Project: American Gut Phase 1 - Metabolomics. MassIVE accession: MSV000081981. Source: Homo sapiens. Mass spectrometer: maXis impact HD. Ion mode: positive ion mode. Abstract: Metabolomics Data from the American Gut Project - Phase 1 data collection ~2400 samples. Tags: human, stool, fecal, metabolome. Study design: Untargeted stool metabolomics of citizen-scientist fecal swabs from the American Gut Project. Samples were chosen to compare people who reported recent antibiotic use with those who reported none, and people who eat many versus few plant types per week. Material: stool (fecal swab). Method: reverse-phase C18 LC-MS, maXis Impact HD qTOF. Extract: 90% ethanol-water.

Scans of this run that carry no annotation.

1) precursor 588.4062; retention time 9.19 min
LARGE (>15%): 175.135, 255.167, 209.924, 249.867, 89.061, 303.864, 558.019, 381.331, 586.540, 101.069, 167.071, 185.130, 585.437, 82.947.

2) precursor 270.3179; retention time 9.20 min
LARGE (>15%): 270.316, 85.099. SMALL (<15%): 135.119, 183.164, 156.103, 210.192, 86.072, 195.009, 168.108.

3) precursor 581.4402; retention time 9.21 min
LARGE (>15%): 581.442, 117.090. SMALL (<15%): 579.247, 215.146, 175.133, 81.032, 400.261, 381.273, 296.261, 579.520, 438.287, 273.180, 282.286, 151.141.

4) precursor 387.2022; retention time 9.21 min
LARGE (>15%): 387.200, 339.346, 385.251. SMALL (<15%): 136.124, 147.101, 329.016, 371.213, 385.309, 83.083, 341.187, 371.240, 81.073, 241.087, 367.328.

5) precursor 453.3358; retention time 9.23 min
LARGE (>15%): 453.341, 187.038, 98.986, 188.043. SMALL (<15%): 186.997, 433.403, 111.123, 451.259, 99.011, 423.347, 437.421, 289.148, 140.079, 185.077.

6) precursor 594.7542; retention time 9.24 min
LARGE (>15%): 310.311, 311.310, 117.094, 255.239, 338.351, 244.171, 309.328. SMALL (<15%): 355.375, 513.187, 312.297, 460.444, 85.106, 123.113, 447.306.

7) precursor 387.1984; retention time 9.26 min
LARGE (>15%): 387.199, 385.257. SMALL (<15%): 339.344, 359.225, 84.091, 340.340, 281.055, 329.015, 348.786.

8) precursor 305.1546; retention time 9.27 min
LARGE (>15%): 305.157, 303.145, 262.840. SMALL (<15%): 135.047, 226.216, 287.232, 159.057, 212.236, 303.267.

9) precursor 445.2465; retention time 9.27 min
LARGE (>15%): 445.246, 443.337, 399.241, 443.296. SMALL (<15%): 141.172, 428.363, 442.428, 203.106, 350.391, 443.243, 429.365, 341.188, 183.173, 140.081.

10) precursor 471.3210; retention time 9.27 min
LARGE (>15%): 138.059, 146.918, 179.108, 257.146, 307.106, 193.192, 305.128, 453.360, 169.099, 322.235, 469.325, 318.786, 282.814, 349.345.

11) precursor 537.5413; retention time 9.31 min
LARGE (>15%): 282.282, 283.285, 299.302, 87.045, 207.035. SMALL (<15%): 516.495, 535.326, 281.293, 308.177, 223.055, 261.045, 150.098, 203.121, 214.206.

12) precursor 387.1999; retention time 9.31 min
LARGE (>15%): 387.196, 385.260. SMALL (<15%): 148.853, 199.095, 339.339, 163.150, 187.081, 116.054, 334.308, 371.230, 192.072, 202.105, 221.143, 225.048.

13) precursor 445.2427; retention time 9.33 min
LARGE (>15%): 445.245, 443.335, 399.236. SMALL (<15%): 443.296, 135.083, 359.026, 411.342, 176.074, 439.396, 362.043, 426.345, 443.240, 252.899.

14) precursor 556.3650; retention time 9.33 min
LARGE (>15%): 554.428, 556.370, 124.088, 553.358, 282.278, 554.570, 286.314, 377.375, 386.976, 95.085, 199.016, 206.142, 221.140, 309.200.

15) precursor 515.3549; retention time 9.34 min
LARGE (>15%): 515.360. SMALL (<15%): 99.119, 283.270, 467.367, 256.260, 84.046, 512.173, 181.953, 322.142, 512.449, 189.073, 267.268, 495.314, 190.899.

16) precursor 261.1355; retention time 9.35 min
LARGE (>15%): 179.077, 231.119, 119.085, 180.874, 247.059, 258.192, 231.033, 259.126.

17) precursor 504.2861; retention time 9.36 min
LARGE (>15%): 457.279, 501.337, 97.104, 99.069, 501.282, 99.082, 336.979, 307.235, 140.073, 423.220, 457.220, 287.823, 443.231, 365.333.

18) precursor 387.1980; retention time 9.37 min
LARGE (>15%): 387.200, 385.257, 341.195. SMALL (<15%): 385.290, 218.127, 123.079, 217.140, 319.112, 80.930, 97.099, 223.059, 283.137, 385.354, 269.259.

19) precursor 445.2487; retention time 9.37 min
LARGE (>15%): 443.295, 443.336, 399.236, 120.095, 165.091, 180.122, 138.057, 226.162. SMALL (<15%): 80.948, 149.044, 205.102, 400.251, 180.110, 167.057.

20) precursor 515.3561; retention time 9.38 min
LARGE (>15%): 515.354. SMALL (<15%): 98.983, 512.516, 290.789, 86.097, 380.154, 84.047, 279.153, 376.262, 445.274, 176.960, 284.276, 190.899, 226.895.

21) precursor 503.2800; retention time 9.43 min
LARGE (>15%): 503.284, 457.280. SMALL (<15%): 501.375, 162.193, 399.226, 238.221, 361.819, 165.897, 500.248, 102.061, 265.069, 357.190, 458.290, 145.094.

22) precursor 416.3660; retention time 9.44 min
LARGE (>15%): 416.365, 151.076, 177.093. SMALL (<15%): 190.901, 149.139, 135.085, 231.076, 80.952, 103.076, 131.091, 152.080, 414.328, 269.146, 107.085.

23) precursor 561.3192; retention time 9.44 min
LARGE (>15%): 559.380, 561.327, 282.282, 310.307, 124.088, 281.298. SMALL (<15%): 203.128, 558.973, 124.047, 125.091, 531.134, 559.308, 558.403, 559.520.

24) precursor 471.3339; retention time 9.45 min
LARGE (>15%): 471.331. SMALL (<15%): 127.074, 165.039, 162.905, 469.212, 385.185, 362.757, 469.362, 138.179, 444.822.

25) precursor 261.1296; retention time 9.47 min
LARGE (>15%): 261.130. SMALL (<15%): 95.084, 134.119, 217.102, 160.075, 244.171, 162.096.

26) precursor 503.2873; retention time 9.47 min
LARGE (>15%): 503.282, 457.288. SMALL (<15%): 501.357, 199.107, 458.280, 500.390, 500.365, 165.884, 264.839, 455.110, 147.117, 460.138, 219.135, 369.241.

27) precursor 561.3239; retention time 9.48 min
LARGE (>15%): 559.383, 561.332, 124.086, 310.310, 559.514, 282.283. SMALL (<15%): 544.507, 515.323, 264.271, 559.564, 281.298, 125.086, 559.234, 396.973.

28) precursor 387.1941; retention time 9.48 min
LARGE (>15%): 387.195, 385.254, 341.194, 385.340, 385.287. SMALL (<15%): 80.950, 251.205, 276.160, 82.943, 133.063, 222.143, 385.212, 232.071, 236.244.

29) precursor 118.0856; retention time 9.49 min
LARGE (>15%): 118.087. SMALL (<15%): 114.965.

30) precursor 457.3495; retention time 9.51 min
LARGE (>15%): 457.345, 455.336. SMALL (<15%): 455.289, 223.112, 218.923, 100.989, 293.136, 442.321, 226.120, 191.901, 422.257, 269.844, 279.162, 319.217.

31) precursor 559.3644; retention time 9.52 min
LARGE (>15%): 124.087, 190.904, 557.426, 515.312, 90.978, 557.379, 264.832, 556.361, 139.116, 524.270, 244.153, 556.435, 125.082, 237.222.

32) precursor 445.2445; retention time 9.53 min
LARGE (>15%): 443.334, 443.306, 443.281, 399.235, 353.226, 266.198, 231.180, 214.139, 149.047, 400.223, 173.124. SMALL (<15%): 277.096, 443.409, 311.155.

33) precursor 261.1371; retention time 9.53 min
LARGE (>15%): 220.181, 123.118, 176.017.

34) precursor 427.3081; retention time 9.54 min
LARGE (>15%): 427.303. SMALL (<15%): 90.978, 112.121, 191.101, 407.366, 266.114, 165.086, 291.108, 425.212, 424.460, 162.081, 187.150, 409.305, 322.000.

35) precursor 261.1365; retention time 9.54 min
LARGE (>15%): 121.090, 242.881, 246.060, 215.146, 161.095, 218.155, 157.064.

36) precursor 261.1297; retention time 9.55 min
LARGE (>15%): 261.133. SMALL (<15%): 169.111, 245.152, 192.106, 208.951.

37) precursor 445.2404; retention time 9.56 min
LARGE (>15%): 445.240, 443.336, 399.235, 443.296. SMALL (<15%): 400.240, 121.064, 109.104, 193.112, 147.010, 274.924, 404.963, 262.152, 440.419, 341.191.

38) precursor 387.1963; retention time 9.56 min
LARGE (>15%): 387.199, 385.260. SMALL (<15%): 341.196, 342.199, 370.245, 142.123, 240.255, 158.968, 190.897, 218.921, 163.072, 340.197, 349.284, 147.065.

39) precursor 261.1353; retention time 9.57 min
LARGE (>15%): 137.056, 220.167, 164.071, 175.066.

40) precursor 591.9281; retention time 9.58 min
LARGE (>15%): 588.560, 283.266, 327.333, 589.392, 344.164, 588.412, 310.281, 589.369, 115.111, 562.341, 133.089, 311.294, 531.384, 268.825.

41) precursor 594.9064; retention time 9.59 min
LARGE (>15%): 594.904, 310.310, 327.333, 117.091, 311.292, 229.141, 591.933, 579.943, 255.226, 585.314, 81.030, 550.981, 535.280, 273.311.

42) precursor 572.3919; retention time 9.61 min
LARGE (>15%): 572.387, 570.406, 552.536. SMALL (<15%): 283.263, 564.609, 570.445, 222.149, 388.974, 454.300, 271.852, 546.444, 393.208, 227.166, 389.008.

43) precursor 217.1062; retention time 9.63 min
LARGE (>15%): 217.104. SMALL (<15%): 176.955, 133.040.

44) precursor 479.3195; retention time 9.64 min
LARGE (>15%): 479.323, 98.985, 267.169. SMALL (<15%): 256.266, 312.302, 477.140, 312.136, 179.065, 477.311, 296.255, 139.152, 311.145, 477.252, 158.966.

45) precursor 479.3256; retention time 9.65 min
LARGE (>15%): 479.321, 98.984, 435.360, 267.172. SMALL (<15%): 98.966, 124.940, 419.238, 476.281, 131.087, 307.104, 268.175, 227.191, 116.995, 267.209.

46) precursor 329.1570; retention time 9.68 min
LARGE (>15%): 329.155. SMALL (<15%): 283.162, 163.004, 123.082, 259.057, 121.103, 190.973, 258.882, 77.007, 327.212, 268.086.

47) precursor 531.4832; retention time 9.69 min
LARGE (>15%): 531.489. SMALL (<15%): 529.341, 117.091, 485.255, 352.817, 87.045, 191.901, 190.897, 515.326, 528.349, 294.259, 443.265, 282.269, 528.857.

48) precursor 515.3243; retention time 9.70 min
LARGE (>15%): 469.328, 512.508, 512.241, 290.826, 344.760, 513.382, 404.079, 225.043, 255.263, 256.227, 269.846, 333.330, 400.282, 168.923.

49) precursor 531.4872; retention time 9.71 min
LARGE (>15%): 531.490. SMALL (<15%): 529.337, 179.135, 87.042, 529.477, 528.877, 208.887, 487.819, 191.901, 118.088, 121.101, 215.125, 355.250, 529.395.

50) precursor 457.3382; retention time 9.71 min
LARGE (>15%): 455.330, 226.978, 431.215, 101.073, 372.976, 173.936, 139.004, 153.000, 357.205, 353.237, 413.012.

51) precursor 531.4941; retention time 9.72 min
LARGE (>15%): 531.489. SMALL (<15%): 465.450, 528.304, 190.926, 528.213, 117.091, 360.191, 529.371, 343.023, 226.946, 529.297, 190.902, 250.131, 381.797.

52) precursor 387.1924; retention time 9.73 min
LARGE (>15%): 387.197, 385.252. SMALL (<15%): 385.297, 341.189, 107.068, 153.067, 385.210, 179.069, 249.907, 323.312, 283.122, 162.018, 295.188, 108.857.

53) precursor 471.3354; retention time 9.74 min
LARGE (>15%): 471.330. SMALL (<15%): 469.188, 469.235, 208.910, 171.127, 412.208, 151.997, 189.109, 442.824, 138.859, 139.074, 150.990, 213.788, 156.810.

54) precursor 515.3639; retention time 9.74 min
LARGE (>15%): 512.491, 283.260, 144.084, 319.274, 320.811, 513.378, 181.947, 427.369, 512.361, 364.017, 411.267, 350.313, 455.079, 469.236.

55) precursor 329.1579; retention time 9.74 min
LARGE (>15%): 329.156. SMALL (<15%): 327.298, 258.878, 114.065, 327.387, 149.086, 261.083, 327.250, 264.889, 286.989, 177.113, 327.199, 231.952, 210.963.

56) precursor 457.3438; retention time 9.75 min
LARGE (>15%): 457.346. SMALL (<15%): 455.381, 455.247, 190.907, 418.992, 120.958, 389.022, 455.338, 163.076, 285.811, 208.909, 418.955, 347.195, 289.156.

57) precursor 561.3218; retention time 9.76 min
LARGE (>15%): 559.382, 561.325, 282.273, 559.526. SMALL (<15%): 559.313, 310.302, 124.086, 206.145, 317.184, 551.386, 274.276, 126.066, 215.146, 469.266.

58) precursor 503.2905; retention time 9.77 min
LARGE (>15%): 503.285. SMALL (<15%): 457.280, 181.953, 458.282, 501.331, 227.181, 117.059, 274.230, 207.030, 413.272, 399.230, 457.317, 80.951, 193.205.

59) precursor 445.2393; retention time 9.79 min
LARGE (>15%): 445.243, 443.294, 443.330. SMALL (<15%): 400.258, 107.968, 242.846, 273.161, 208.888, 225.041, 341.198, 279.112, 400.219.

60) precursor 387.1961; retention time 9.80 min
LARGE (>15%): 387.201, 385.260, 341.198. SMALL (<15%): 270.911, 184.861, 205.958, 338.339, 80.948, 217.059, 365.128.

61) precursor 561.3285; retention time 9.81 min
LARGE (>15%): 559.383, 561.328, 559.520. SMALL (<15%): 515.328, 310.309, 217.066, 457.282, 479.320, 163.150, 257.132, 349.230.

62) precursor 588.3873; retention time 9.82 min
LARGE (>15%): 588.380, 190.905, 586.424, 387.773, 161.137, 309.216, 585.732, 585.407, 99.080, 550.936, 585.907, 532.258, 554.435, 202.046.

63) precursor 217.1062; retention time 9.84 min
LARGE (>15%): 217.105. SMALL (<15%): 95.084, 133.925, 90.976.

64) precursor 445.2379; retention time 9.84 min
LARGE (>15%): 445.241, 443.337. SMALL (<15%): 443.303, 399.231, 216.928, 442.295, 341.144, 387.112, 190.901, 401.251, 287.837, 124.085, 230.986, 277.161.

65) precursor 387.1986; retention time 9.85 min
LARGE (>15%): 387.201, 385.254. SMALL (<15%): 385.293, 341.192, 221.034, 167.137, 295.190, 247.169, 265.167, 385.685, 218.924, 283.026, 316.976, 342.206.

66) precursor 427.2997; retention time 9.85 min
LARGE (>15%): 427.305. SMALL (<15%): 407.191, 90.980, 269.080, 425.287, 269.734, 381.275, 307.906, 137.061, 320.882, 425.138, 225.036, 132.102.

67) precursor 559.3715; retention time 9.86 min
LARGE (>15%): 559.377. SMALL (<15%): 515.325, 556.368, 264.178, 190.904, 557.224, 201.173, 387.174, 389.079, 98.104, 389.185, 124.088, 166.934, 157.125.

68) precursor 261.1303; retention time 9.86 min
LARGE (>15%): 261.134. SMALL (<15%): 90.979, 167.116, 149.063, 242.215, 121.080.

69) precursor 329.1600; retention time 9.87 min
LARGE (>15%): 329.158. SMALL (<15%): 90.976, 213.937, 327.261, 212.880, 327.209, 139.983, 245.885, 286.998, 158.963, 171.018, 327.149.

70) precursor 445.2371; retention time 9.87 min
LARGE (>15%): 445.241, 443.301, 443.343. SMALL (<15%): 399.236, 80.945, 342.182, 397.098, 387.202, 244.935, 400.248, 163.050, 87.044, 151.076, 208.896.

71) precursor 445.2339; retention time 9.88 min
LARGE (>15%): 445.238, 443.300. SMALL (<15%): 443.328, 399.239, 107.968, 443.265, 400.242, 341.194, 317.018, 219.073, 427.360, 269.142, 381.197, 238.133.

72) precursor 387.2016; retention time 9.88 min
LARGE (>15%): 387.197, 385.294. SMALL (<15%): 341.199, 385.255, 124.024, 219.065, 325.192, 338.992, 200.981, 295.923, 341.151, 385.055, 385.189, 133.085.

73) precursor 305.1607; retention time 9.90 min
LARGE (>15%): 303.107, 228.899, 213.887, 303.222, 80.949, 213.243, 303.143, 260.132, 244.171, 138.905.

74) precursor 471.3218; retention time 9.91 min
LARGE (>15%): 348.179, 353.300, 315.192, 469.324, 111.119, 451.352, 468.541, 133.039, 453.297, 133.087, 469.214, 469.446, 305.163, 464.876.

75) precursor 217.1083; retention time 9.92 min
LARGE (>15%): 80.952, 173.096, 215.254, 215.129, 117.956.

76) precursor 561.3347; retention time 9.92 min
LARGE (>15%): 559.376, 559.520. SMALL (<15%): 124.085, 309.323, 86.111, 191.059, 214.262, 513.378, 282.282, 515.309, 89.062, 225.016, 515.811, 558.428.

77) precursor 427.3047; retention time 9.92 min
LARGE (>15%): 427.305. SMALL (<15%): 90.976, 425.225, 311.292, 386.970, 230.144, 259.120, 425.292, 413.812.

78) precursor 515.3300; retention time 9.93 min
LARGE (>15%): 512.502, 513.395, 506.794, 513.361, 512.440, 256.265, 512.372, 275.053, 495.390, 208.909, 469.310, 347.094, 274.805, 345.139.

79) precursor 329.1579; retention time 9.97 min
LARGE (>15%): 329.155. SMALL (<15%): 311.178, 283.160, 327.226, 327.251, 310.318, 107.967, 224.995, 91.983, 140.039, 225.112, 194.993, 287.215, 309.227.

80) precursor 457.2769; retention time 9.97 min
LARGE (>15%): 289.157, 119.090, 455.391, 455.335, 319.330, 200.171, 290.967, 330.174, 413.003, 339.137, 286.988, 329.157, 352.806, 218.920.

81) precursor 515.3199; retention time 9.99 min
LARGE (>15%): 513.507, 343.279, 278.086, 469.305, 254.086, 512.385, 135.006, 457.330, 494.234, 204.985, 343.247, 356.164, 479.327, 512.493.

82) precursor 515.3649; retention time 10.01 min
LARGE (>15%): 512.495, 513.337, 271.139, 459.250, 201.050, 290.793, 267.107, 308.955, 333.110, 256.272, 348.143, 445.026, 513.516, 226.945.

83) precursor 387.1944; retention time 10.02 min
LARGE (>15%): 387.197, 385.258. SMALL (<15%): 341.187, 190.174, 239.153, 168.071, 197.073, 283.154, 177.059, 80.948, 134.091, 311.220, 371.226, 278.740.

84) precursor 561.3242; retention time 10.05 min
LARGE (>15%): 561.331, 559.382, 559.516, 515.322. SMALL (<15%): 90.977, 124.089, 309.336, 516.319, 479.327, 502.305, 517.329, 282.276, 437.863, 536.862.

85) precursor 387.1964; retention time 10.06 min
LARGE (>15%): 387.199, 385.260. SMALL (<15%): 341.194, 218.916, 283.150, 286.304, 185.084, 324.323, 188.026, 342.203, 385.135, 242.848, 287.031, 321.159.

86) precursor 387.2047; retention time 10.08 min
LARGE (>15%): 385.251, 385.286, 341.191, 283.153. SMALL (<15%): 135.983, 82.945, 282.947, 299.150, 113.087, 177.116, 327.962, 345.162, 227.088, 282.106.

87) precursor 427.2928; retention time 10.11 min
LARGE (>15%): 90.977, 425.227, 105.961, 388.216, 301.129, 357.151, 338.227, 133.080, 385.291, 192.888, 425.114, 425.177, 80.945.

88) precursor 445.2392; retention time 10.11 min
LARGE (>15%): 445.241, 443.307, 399.234. SMALL (<15%): 422.746, 291.121, 342.219, 371.216, 384.223, 443.208, 140.969, 317.067, 304.977, 400.210, 311.990.

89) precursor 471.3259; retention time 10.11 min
LARGE (>15%): 471.330. SMALL (<15%): 428.985, 271.099, 393.996, 190.102, 469.298, 425.318, 244.994, 354.983, 430.974, 432.956, 240.130, 427.268, 468.286.

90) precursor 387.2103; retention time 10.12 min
LARGE (>15%): 385.258, 341.191, 124.027, 177.107, 299.063, 317.986, 340.145. SMALL (<15%): 344.861, 123.040, 283.147.

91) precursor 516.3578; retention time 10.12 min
LARGE (>15%): 516.352, 469.322, 513.342, 513.437, 80.948. SMALL (<15%): 157.105, 514.565, 82.948, 311.138, 305.212, 184.892, 237.146, 397.024, 443.808.
